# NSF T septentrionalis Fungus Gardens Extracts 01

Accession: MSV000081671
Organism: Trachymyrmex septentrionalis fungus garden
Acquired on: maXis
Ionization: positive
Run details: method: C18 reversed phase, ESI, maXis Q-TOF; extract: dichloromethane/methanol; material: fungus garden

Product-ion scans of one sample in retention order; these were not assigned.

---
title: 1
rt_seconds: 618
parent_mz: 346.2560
mzs: [273.160, 304.152, 346.256]
intensities: [6, 6, 100]

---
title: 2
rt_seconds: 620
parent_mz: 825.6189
mzs: [270.148, 288.159, 290.174, 306.171, 316.157, 332.150, 334.166, 335.169, 350.163, 352.176, 353.181, 354.178, 474.302, 529.368, 768.540, 770.552]
intensities: [8, 13, 4, 24, 12, 6, 100, 25, 7, 82, 17, 4, 4, 10, 6, 4]

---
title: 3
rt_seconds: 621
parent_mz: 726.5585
mzs: [198.139, 202.125, 210.078, 211.170, 215.148, 228.088, 230.118, 244.148, 250.147, 251.149, 276.119, 294.133, 294.201, 295.133, 312.143, 313.141, 350.196, 368.208, 369.212, 382.228, 383.227, 400.221, 424.269, 477.322, 480.330, 514.392, 536.391, 554.409, 555.412, 556.404, 616.387, 625.528, 666.527, 667.531, 706.635, 723.463]
intensities: [7, 8, 18, 6, 6, 10, 7, 6, 23, 8, 8, 100, 7, 9, 28, 7, 17, 10, 9, 30, 20, 8, 21, 9, 25, 6, 8, 42, 11, 8, 6, 9, 52, 21, 11, 7]

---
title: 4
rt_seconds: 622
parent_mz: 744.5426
mzs: [197.155, 233.196, 234.145, 235.127, 245.236, 251.091, 253.108, 262.138, 264.274, 269.101, 290.141, 295.230, 308.151, 309.152, 332.156, 337.278, 435.260, 564.536, 570.442, 572.390, 573.397, 599.503, 600.505, 601.506, 602.527, 603.534, 632.411, 636.410, 666.518, 682.515, 684.519, 685.517, 688.526, 742.525, 742.582, 744.538]
intensities: [2, 2, 2, 2, 2, 10, 4, 2, 2, 3, 4, 2, 6, 5, 2, 2, 2, 2, 2, 4, 2, 4, 5, 3, 2, 2, 6, 2, 3, 3, 12, 4, 3, 14, 3, 100]

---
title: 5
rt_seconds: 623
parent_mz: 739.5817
mzs: [216.140, 244.134, 251.089, 262.143, 272.128, 280.155, 288.125, 290.139, 306.132, 308.149, 309.152, 326.160, 599.502, 600.500]
intensities: [4, 14, 7, 12, 6, 9, 7, 19, 11, 100, 15, 6, 28, 11]

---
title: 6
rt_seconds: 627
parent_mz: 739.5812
mzs: [234.149, 244.134, 251.093, 262.141, 263.142, 280.156, 290.139, 306.138, 308.149, 309.153, 326.159, 575.431, 599.501, 600.508, 737.475]
intensities: [6, 10, 8, 13, 4, 11, 17, 7, 100, 21, 11, 9, 23, 10, 50]

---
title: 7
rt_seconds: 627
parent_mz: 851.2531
mzs: [223.063, 224.066, 225.046, 226.043, 266.998, 281.053, 283.041, 285.010, 297.078, 299.061, 300.064, 301.063, 341.017, 342.019, 355.070, 356.073, 357.067, 358.064, 359.027, 360.028, 361.026, 371.101, 372.100, 373.087, 374.079, 415.044, 416.036, 429.089, 430.092, 431.086, 445.115, 808.001, 809.005, 847.651]
intensities: [14, 6, 7, 5, 4, 10, 4, 14, 6, 43, 9, 7, 13, 5, 100, 36, 26, 4, 38, 11, 9, 25, 9, 9, 6, 4, 5, 28, 8, 6, 6, 58, 11, 5]

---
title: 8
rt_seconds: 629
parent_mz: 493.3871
mzs: [250.999, 256.127, 269.134, 270.138, 283.268, 318.785, 381.262, 382.268, 384.347, 430.442, 435.236, 477.478, 493.388]
intensities: [5, 4, 19, 8, 4, 9, 100, 19, 5, 4, 7, 5, 60]

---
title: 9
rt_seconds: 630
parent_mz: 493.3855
mzs: [237.093, 254.097, 255.007, 269.134, 275.263, 285.229, 356.814, 381.264, 382.266, 428.314, 460.332, 473.462, 490.325, 491.304, 491.491, 493.385]
intensities: [5, 9, 8, 22, 9, 10, 8, 100, 8, 14, 8, 4, 8, 6, 7, 57]

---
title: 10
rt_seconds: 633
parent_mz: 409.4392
mzs: [170.992, 176.112, 183.120, 204.166, 211.143, 212.158, 213.164, 217.160, 221.149, 229.157, 234.104, 245.195, 255.209, 275.266, 275.292, 276.272, 277.073, 282.253, 284.298, 285.237, 285.295, 337.284, 339.157, 353.170, 354.158, 367.330, 369.343, 395.015]
intensities: [19, 25, 17, 16, 23, 19, 23, 14, 17, 19, 27, 18, 23, 18, 33, 41, 17, 8, 100, 15, 37, 18, 22, 16, 17, 14, 16, 7]

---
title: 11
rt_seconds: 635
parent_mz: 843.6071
mzs: [189.130, 203.176, 215.091, 217.105, 218.105, 244.220, 257.080, 260.234, 277.113, 291.198, 305.143, 306.128, 311.145, 339.121, 393.214, 395.264, 422.217, 429.366, 519.353, 533.261, 564.265, 575.432, 579.303, 598.431, 650.485, 662.596, 727.450, 731.466, 761.599, 763.616, 783.591, 784.590, 787.522, 808.002, 839.616, 843.602]
intensities: [9, 4, 5, 33, 10, 5, 6, 9, 6, 4, 6, 5, 5, 5, 7, 5, 6, 5, 5, 5, 5, 5, 5, 5, 5, 5, 5, 6, 14, 5, 26, 12, 5, 5, 6, 100]

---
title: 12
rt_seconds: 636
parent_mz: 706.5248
mzs: [177.088, 180.074, 181.117, 202.106, 209.154, 218.199, 237.182, 242.118, 261.110, 271.228, 278.145, 334.125, 335.207, 357.104, 359.097, 392.281, 421.273, 436.271, 438.287, 465.998, 492.329, 494.353, 510.452, 548.390, 550.404, 551.326, 551.409, 551.474, 594.403, 595.406, 595.455, 596.417, 604.462, 704.499, 704.601, 706.523]
intensities: [12, 5, 5, 5, 6, 5, 6, 10, 5, 6, 5, 5, 5, 5, 5, 6, 5, 10, 18, 5, 9, 9, 6, 13, 19, 6, 8, 6, 11, 10, 6, 5, 6, 8, 7, 100]

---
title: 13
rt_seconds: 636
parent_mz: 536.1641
mzs: [206.187, 209.010, 221.244, 222.247, 223.080, 225.042, 227.028, 243.054, 268.979, 281.052, 282.054, 282.279, 283.041, 284.036, 299.060, 300.065, 301.064, 303.021, 325.989, 326.965, 327.961, 344.977, 345.985, 359.023, 359.049, 360.028, 368.395, 371.707, 372.276, 383.182, 405.387, 415.035, 416.029, 417.013, 499.511, 501.459]
intensities: [6, 8, 8, 9, 9, 6, 6, 6, 8, 66, 7, 18, 8, 6, 100, 14, 16, 6, 8, 15, 7, 21, 9, 17, 15, 8, 8, 7, 6, 6, 6, 36, 8, 8, 6, 8]

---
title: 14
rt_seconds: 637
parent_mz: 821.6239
mzs: [207.176, 211.115, 217.109, 231.140, 277.163, 289.194, 302.983, 317.109, 323.158, 337.174, 345.222, 361.212, 389.210, 415.036, 429.333, 435.286, 435.413, 439.365, 445.272, 534.979, 547.412, 551.008, 552.985, 565.401, 597.289, 615.276, 649.483, 675.337, 738.604, 761.610, 761.654, 762.619, 817.592, 817.639, 819.575, 819.646]
intensities: [20, 24, 73, 20, 32, 19, 22, 22, 45, 44, 50, 33, 20, 22, 21, 46, 23, 23, 22, 41, 100, 32, 19, 19, 19, 19, 23, 20, 19, 29, 19, 22, 21, 31, 66, 28]

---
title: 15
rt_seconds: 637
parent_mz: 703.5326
mzs: [177.090, 178.090, 193.123, 225.054, 228.069, 241.143, 264.266, 265.176, 272.202, 273.092, 307.237, 313.088, 313.228, 331.262, 337.238, 338.238, 356.065, 359.029, 375.328, 389.144, 397.103, 425.321, 448.356, 487.405, 488.372, 492.339, 497.386, 550.406, 560.501, 561.444, 594.402, 665.631, 699.517, 700.581, 701.506, 701.593]
intensities: [96, 16, 38, 12, 11, 10, 20, 100, 11, 13, 11, 14, 13, 11, 56, 16, 11, 11, 14, 12, 11, 32, 11, 12, 11, 12, 24, 14, 10, 11, 14, 10, 10, 13, 17, 29]

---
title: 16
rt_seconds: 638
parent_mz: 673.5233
mzs: [177.088, 178.090, 178.125, 183.119, 193.120, 197.138, 204.181, 233.145, 233.196, 237.072, 249.145, 250.256, 262.218, 263.124, 265.177, 266.180, 266.205, 268.267, 279.231, 282.284, 283.196, 286.272, 337.236, 337.299, 338.239, 363.237, 399.321, 425.322, 489.314, 497.388, 547.419, 573.491, 577.534, 652.622, 653.628, 671.509]
intensities: [92, 13, 7, 6, 31, 5, 6, 5, 5, 5, 5, 5, 5, 5, 68, 6, 7, 7, 9, 13, 4, 14, 100, 6, 17, 5, 5, 24, 5, 21, 5, 7, 4, 10, 7, 9]

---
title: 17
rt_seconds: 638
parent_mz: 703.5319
mzs: [177.089, 193.116, 238.013, 249.147, 265.179, 266.181, 266.255, 268.255, 268.984, 277.217, 282.275, 282.298, 298.183, 337.233, 338.231, 353.265, 358.303, 365.103, 371.236, 376.246, 411.365, 420.436, 423.274, 425.330, 427.366, 429.379, 434.401, 438.290, 449.296, 464.264, 492.328, 529.416, 550.398, 594.404, 682.650, 701.531]
intensities: [100, 51, 14, 16, 96, 15, 17, 16, 16, 14, 14, 14, 24, 43, 38, 21, 16, 16, 14, 14, 28, 14, 26, 57, 15, 16, 14, 18, 18, 14, 23, 14, 18, 66, 22, 22]

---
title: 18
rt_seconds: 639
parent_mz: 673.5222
mzs: [177.088, 178.092, 193.119, 194.116, 209.148, 235.161, 250.253, 251.239, 261.227, 265.176, 266.181, 268.260, 279.187, 279.267, 282.280, 283.284, 286.271, 287.278, 299.086, 337.236, 338.240, 339.233, 353.269, 425.329, 426.325, 497.373, 498.378, 547.391, 652.621, 653.624, 670.575]
intensities: [100, 10, 38, 6, 5, 5, 17, 7, 6, 45, 9, 6, 5, 4, 8, 5, 10, 6, 4, 71, 20, 4, 6, 17, 5, 10, 6, 7, 7, 9, 5]

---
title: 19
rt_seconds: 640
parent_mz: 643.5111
mzs: [177.087, 178.095, 191.105, 193.120, 194.116, 213.079, 265.180, 275.198, 337.233, 337.313, 338.231, 353.270, 354.266, 355.239, 357.267, 365.188, 374.970, 401.021, 424.354, 447.429, 497.383, 498.388, 499.384, 547.464]
intensities: [100, 15, 9, 54, 4, 6, 16, 4, 86, 5, 14, 8, 5, 5, 4, 16, 4, 4, 4, 5, 49, 8, 7, 4]

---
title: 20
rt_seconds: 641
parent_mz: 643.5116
mzs: [177.088, 179.073, 193.121, 194.124, 209.154, 214.056, 265.179, 317.290, 337.235, 338.239, 339.256, 353.267, 355.241, 365.186, 367.209, 402.334, 413.347, 497.382, 498.378, 499.384, 499.408, 629.531]
intensities: [100, 5, 64, 4, 6, 4, 5, 4, 71, 17, 5, 14, 5, 5, 6, 7, 5, 29, 13, 5, 4, 4]

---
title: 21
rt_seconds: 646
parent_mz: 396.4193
mzs: [201.197, 284.294, 340.353, 341.359, 396.423]
intensities: [3, 13, 4, 3, 100]

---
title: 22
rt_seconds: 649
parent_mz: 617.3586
mzs: [189.164, 219.174, 220.175, 227.129, 261.215, 279.049, 279.236, 305.222, 336.126, 338.119, 341.317, 343.257, 347.253, 353.031, 370.107, 406.138, 477.758, 504.370, 517.451, 525.384, 539.240, 559.474, 561.297, 588.561, 596.411, 601.517, 615.538]
intensities: [11, 100, 12, 11, 12, 11, 13, 11, 22, 15, 12, 15, 11, 15, 11, 13, 13, 12, 13, 11, 11, 13, 11, 14, 11, 13, 13]

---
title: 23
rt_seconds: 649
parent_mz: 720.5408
mzs: [217.124, 245.222, 261.133, 262.139, 278.164, 295.171, 306.127, 324.163, 340.182, 367.153, 377.243, 392.275, 393.286, 423.357, 427.365, 452.304, 453.303, 496.294, 502.377, 549.396, 564.418, 565.426, 567.659, 595.391, 599.495, 608.418, 609.420, 610.413, 635.494, 656.570, 662.604, 665.532, 717.594, 718.537, 718.581, 720.536]
intensities: [5, 5, 5, 6, 4, 5, 6, 7, 4, 5, 5, 15, 10, 10, 5, 23, 4, 13, 5, 14, 24, 6, 5, 7, 8, 27, 9, 5, 4, 5, 4, 6, 8, 4, 14, 100]

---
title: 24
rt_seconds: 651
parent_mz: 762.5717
mzs: [184.073, 239.239, 240.238, 257.248, 313.272, 314.273, 551.502, 552.509, 759.580]
intensities: [33, 13, 5, 5, 100, 18, 41, 13, 5]

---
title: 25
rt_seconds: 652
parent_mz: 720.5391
mzs: [182.016, 231.031, 234.155, 260.129, 279.141, 280.161, 324.138, 335.149, 384.158, 436.270, 437.278, 454.282, 473.350, 481.366, 496.295, 497.293, 548.394, 549.388, 549.494, 564.450, 577.511, 608.415, 609.412, 610.417, 660.510, 679.523, 718.530, 718.689, 720.538]
intensities: [3, 3, 5, 3, 3, 4, 7, 3, 8, 15, 3, 3, 3, 3, 18, 8, 7, 6, 3, 3, 4, 65, 16, 10, 3, 3, 4, 3, 100]

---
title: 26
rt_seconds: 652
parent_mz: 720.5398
mzs: [173.136, 202.164, 278.136, 307.162, 381.333, 384.156, 390.269, 391.267, 392.263, 395.369, 406.284, 423.362, 424.384, 432.357, 436.261, 452.298, 496.288, 497.281, 498.300, 518.306, 548.387, 549.403, 564.514, 566.410, 577.505, 603.263, 608.242, 608.415, 608.575, 609.421, 610.418, 621.500, 661.521, 717.442, 718.560, 720.539]
intensities: [5, 5, 9, 5, 6, 6, 4, 4, 4, 5, 4, 20, 5, 4, 9, 5, 18, 9, 6, 4, 8, 5, 5, 6, 6, 4, 5, 82, 4, 11, 11, 5, 5, 5, 5, 100]

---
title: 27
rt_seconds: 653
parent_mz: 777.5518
mzs: [184.081, 185.130, 194.128, 213.164, 217.102, 221.085, 249.086, 255.243, 259.136, 265.069, 267.087, 299.063, 332.200, 334.128, 336.229, 341.162, 355.069, 423.365, 428.371, 503.374, 523.367, 561.970, 593.292, 598.490, 693.995, 695.001, 717.523, 721.476, 721.521, 722.480, 773.570, 774.603, 775.455, 775.536, 775.614, 777.557]
intensities: [5, 4, 4, 6, 4, 4, 6, 5, 4, 6, 10, 8, 7, 4, 5, 4, 10, 14, 4, 8, 5, 5, 5, 5, 34, 10, 7, 5, 6, 6, 4, 4, 4, 41, 11, 100]

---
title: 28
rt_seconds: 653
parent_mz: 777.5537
mzs: [184.073, 195.099, 203.127, 217.124, 219.060, 221.077, 265.077, 267.089, 279.201, 283.082, 285.094, 293.186, 332.203, 355.076, 390.180, 423.361, 429.370, 467.321, 511.355, 575.488, 597.496, 607.135, 636.496, 663.409, 665.405, 693.992, 715.521, 716.522, 721.534, 745.574, 758.621, 774.581, 774.620, 775.534, 775.627, 777.558]
intensities: [10, 4, 5, 4, 5, 5, 5, 12, 4, 4, 4, 4, 4, 5, 4, 12, 4, 4, 7, 6, 5, 4, 5, 5, 7, 22, 5, 4, 4, 4, 4, 7, 4, 22, 4, 100]

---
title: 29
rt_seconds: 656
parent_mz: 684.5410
mzs: [179.105, 191.105, 193.055, 195.065, 203.113, 219.098, 221.040, 222.051, 238.985, 239.056, 239.121, 241.074, 245.221, 253.214, 258.068, 267.089, 280.276, 284.178, 290.141, 295.114, 298.265, 315.245, 325.080, 341.947, 385.279, 397.380, 508.505, 572.373, 577.344, 619.522, 646.624, 650.434, 669.449, 670.414, 681.465, 682.443]
intensities: [13, 27, 10, 45, 10, 11, 25, 12, 13, 100, 10, 14, 10, 10, 20, 13, 14, 12, 11, 11, 12, 10, 11, 11, 9, 12, 11, 14, 11, 13, 10, 15, 12, 12, 10, 10]

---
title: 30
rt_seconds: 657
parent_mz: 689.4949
mzs: [183.119, 193.118, 201.159, 214.135, 219.154, 221.047, 222.046, 239.057, 269.133, 283.088, 288.088, 295.134, 298.206, 323.013, 336.146, 360.292, 380.427, 385.253, 412.288, 461.980, 465.248, 524.365, 533.389, 552.530, 577.368, 578.390, 579.373, 616.471, 626.461, 629.955, 641.518, 654.508, 669.398, 670.422, 687.132, 689.491]
intensities: [6, 6, 7, 4, 6, 6, 4, 4, 4, 7, 4, 6, 4, 4, 6, 4, 5, 5, 8, 4, 7, 4, 4, 5, 28, 5, 5, 4, 4, 5, 4, 4, 6, 5, 5, 100]
